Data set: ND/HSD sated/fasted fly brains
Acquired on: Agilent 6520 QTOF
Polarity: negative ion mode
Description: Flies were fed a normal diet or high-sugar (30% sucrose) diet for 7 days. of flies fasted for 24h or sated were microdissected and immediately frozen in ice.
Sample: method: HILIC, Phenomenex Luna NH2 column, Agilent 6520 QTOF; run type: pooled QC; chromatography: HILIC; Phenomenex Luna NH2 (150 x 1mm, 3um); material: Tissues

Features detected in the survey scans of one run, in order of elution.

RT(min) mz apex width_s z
12.83 285.101 7.3e2 16 -
12.85 254.959 7.6e2 8 -
12.86 255.106 7.6e2 9 -
12.88 142.018 8.5e2 5 -
12.95 193.053 8.8e2 21 -
12.98 235.181 7.3e2 27 -
13.00 285.097 7.4e2 16 -
13.00 728.559 7.4e2 69 -
13.01 691.978 8.1e2 5 -
13.05 514.299 1.0e3 20 -
13.06 488.961 1.6e3 112 -
13.06 218.005 1.0e3 17 -
13.06 145.061 8.3e2 34 -
13.06 299.004 7.9e2 17 -
13.08 515.300 7.2e2 16 -
13.10 380.976 2.3e3 135 -
13.11 176.982 8.1e2 14 -
13.15 193.056 8.0e2 12 -
13.16 255.108 9.5e2 15 -
13.16 142.020 9.4e2 26 -
13.18 131.082 1.9e3 43 -
13.20 247.040 1.3e3 32 -
13.21 283.264 1.4e3 119 -
13.21 347.133 9.6e2 19 -
13.21 177.041 7.3e2 9 -
13.23 171.139 1.0e3 8 -
13.31 255.105 8.1e2 11 -
13.33 271.082 1.2e3 42 -
13.33 202.987 1.1e3 40 -
13.35 662.380 7.3e2 21 -
13.45 176.045 1.2e3 42 -
13.45 434.298 7.4e2 21 -
13.45 199.171 7.2e2 48 -
13.46 174.954 9.7e2 37 -
13.46 227.200 9.0e2 62 -
13.46 515.294 7.4e2 7 -
13.48 271.087 8.4e2 6 -
13.48 968.012 7.1e2 13 -
13.50 143.106 8.5e2 28 -
13.50 424.966 7.1e2 13 -
13.56 174.106 7.9e2 17 -
13.56 255.107 7.4e2 17 -
13.63 434.293 9.2e2 16 -
13.65 449.294 7.8e2 11 -
13.66 283.261 1.1e3 7 -
13.66 515.300 7.6e2 6 -
13.70 662.374 8.7e2 69 -
13.71 434.298 8.4e2 13 -
13.71 255.106 8.3e2 12 -
13.75 435.285 7.7e2 11 -
13.75 968.005 7.5e2 38 -
13.78 171.139 8.3e2 41 -
13.85 515.299 7.3e2 17 -
13.88 249.040 8.8e2 13 -
13.91 208.935 8.9e2 33 -
13.91 156.946 7.1e2 19 -
13.93 149.986 9.8e2 26 -
13.95 176.982 7.8e2 28 -
13.96 253.021 1.2e3 22 -
13.98 253.016 9.4e2 22 -
14.03 286.914 1.7e3 17 -
14.03 227.202 9.4e2 40 -
14.05 582.370 7.7e2 62 -
14.06 285.047 7.9e2 21 -
14.10 285.100 9.2e2 86 -
14.13 408.280 9.4e2 15 -
14.13 302.148 8.1e2 9 -
14.16 235.180 7.5e2 9 -
14.21 253.019 1.2e3 32 -
14.23 193.053 1.0e3 15 -
14.25 155.947 1.1e3 22 -
14.25 476.336 7.2e2 37 -
14.26 514.303 1.7e3 174 -
14.26 435.284 9.0e2 36 -
14.26 485.302 8.4e2 9 -
14.28 370.867 7.0e2 31 -
14.30 352.860 1.2e3 20 -
14.31 364.239 8.6e2 31 -
14.31 202.988 7.6e2 56 -
14.33 581.369 1.8e3 186 -
14.33 325.019 1.0e3 56 -
14.35 199.170 7.3e2 29 -
14.38 176.045 1.3e3 76 -
14.38 434.299 1.0e3 32 -
14.38 214.916 7.0e2 7 -
14.43 208.931 1.2e3 9 -
14.46 488.287 1.5e3 33 -
14.48 336.899 7.9e2 36 -
14.50 347.134 1.6e3 57 -
14.50 156.944 1.1e3 5 -
14.50 249.037 9.3e2 45 -
14.51 485.308 1.4e3 31 -
14.53 515.301 8.9e2 59 -
14.53 364.898 8.3e2 11 -
14.60 208.068 7.3e2 20 -
14.68 193.052 9.7e2 38 -
14.71 364.892 9.9e2 8 -
14.73 156.946 7.0e2 23 -
14.75 235.181 9.5e2 44 -
14.76 253.019 8.7e2 5 -
14.78 488.290 1.6e3 5 -
14.80 449.294 9.0e2 32 -
14.80 193.054 8.0e2 26 -
14.80 176.980 7.7e2 5 -
14.85 476.337 8.5e2 106 -
14.85 366.887 7.2e2 21 -
14.86 497.306 1.1e3 70 -
14.88 285.100 8.4e2 18 -
14.90 294.890 1.0e3 36 -
14.90 182.013 7.0e2 20 -
14.93 253.020 9.1e2 36 -
14.93 435.279 7.7e2 10 -
14.96 227.202 7.4e2 10 -
15.00 486.313 8.3e2 24 -
15.01 463.275 9.5e2 20 -
15.05 237.091 1.4e3 17 -
15.06 248.970 9.9e2 67 -
15.08 554.367 7.1e2 46 -
15.10 156.991 1.0e3 19 -
15.13 539.246 9.5e2 37 -
15.13 271.087 7.2e2 21 -
15.15 258.921 7.2e2 20 -
15.21 370.866 1.5e3 13 -
15.21 210.931 1.2e3 36 -
15.23 515.296 7.1e2 7 -
15.26 497.302 1.0e3 16 -
15.26 691.974 9.9e2 77 -
15.26 565.263 9.1e2 16 -
15.26 227.203 9.1e2 7 -
15.26 994.009 7.5e2 23 2
15.26 227.102 6.9e2 6 -
15.28 434.297 1.1e3 81 -
15.28 193.055 1.0e3 15 -
15.28 449.292 8.3e2 74 -
15.30 463.274 1.2e3 12 1
15.30 530.317 7.8e2 36 -
15.31 512.328 1.1e3 115 -
15.33 435.283 9.5e2 57 -
15.33 993.001 8.3e2 18 2
15.35 274.881 1.2e3 61 -
15.35 486.306 7.2e2 7 -
15.38 214.913 1.5e3 42 -
15.38 463.280 1.1e3 19 -
15.40 193.053 1.3e3 54 -
15.41 248.973 8.0e2 15 -
15.41 462.273 7.8e2 21 -
15.43 231.978 1.3e3 31 -
15.43 364.238 1.3e3 131 -
15.43 249.038 1.2e3 34 -
15.43 287.912 9.7e2 13 -
15.43 143.107 9.2e2 55 -
15.43 227.200 9.1e2 20 -
15.46 285.099 1.3e3 34 -
15.48 293.893 1.6e3 11 -
15.48 451.320 8.0e2 13 -
15.50 157.123 1.5e3 136 -
15.50 177.041 7.0e2 40 -
15.51 174.956 2.6e3 90 -
15.51 287.909 1.0e3 23 -
15.51 313.931 8.3e2 14 -
15.51 956.979 7.9e2 17 -
15.51 199.169 7.3e2 39 -
15.51 430.835 7.3e2 4 -
15.53 247.040 2.5e3 192 1
15.53 966.477 2.0e3 13 -
15.53 366.886 1.4e3 39 -
15.53 208.070 7.3e2 61 -
15.55 487.284 2.0e3 174 -
15.55 325.020 1.4e3 50 -
15.55 131.081 1.1e3 10 -
15.55 312.899 1.0e3 37 -
15.56 565.266 1.0e3 28 1
15.56 486.311 9.5e2 41 -
15.56 227.202 7.1e2 33 -
15.58 231.979 1.3e3 18 -
15.58 425.290 1.3e3 64 1
15.60 956.970 8.0e2 23 -
15.60 248.973 7.2e2 10 -
15.61 176.045 1.3e3 58 -
15.61 196.903 1.1e3 38 -
15.61 497.304 9.8e2 23 -
15.61 268.902 8.4e2 31 -
15.70 285.101 7.4e2 8 -
15.73 354.854 7.2e2 28 -
15.74 210.932 1.3e3 10 -
15.76 294.888 1.7e3 42 -
15.79 950.955 1.4e3 14 2
15.83 582.371 6.9e2 24 -
15.86 468.289 8.5e2 11 -
15.88 951.957 8.9e2 18 -
15.89 539.247 1.2e3 57 -
15.89 435.279 8.8e2 10 -
15.93 156.989 6.9e2 38 -
15.98 325.018 1.7e3 62 -
15.98 210.931 1.3e3 57 -
15.98 143.107 7.5e2 74 -
15.99 409.280 1.1e3 62 -
16.01 554.364 7.8e2 40 -
16.01 442.865 7.2e2 21 -
16.04 430.834 7.2e2 30 -
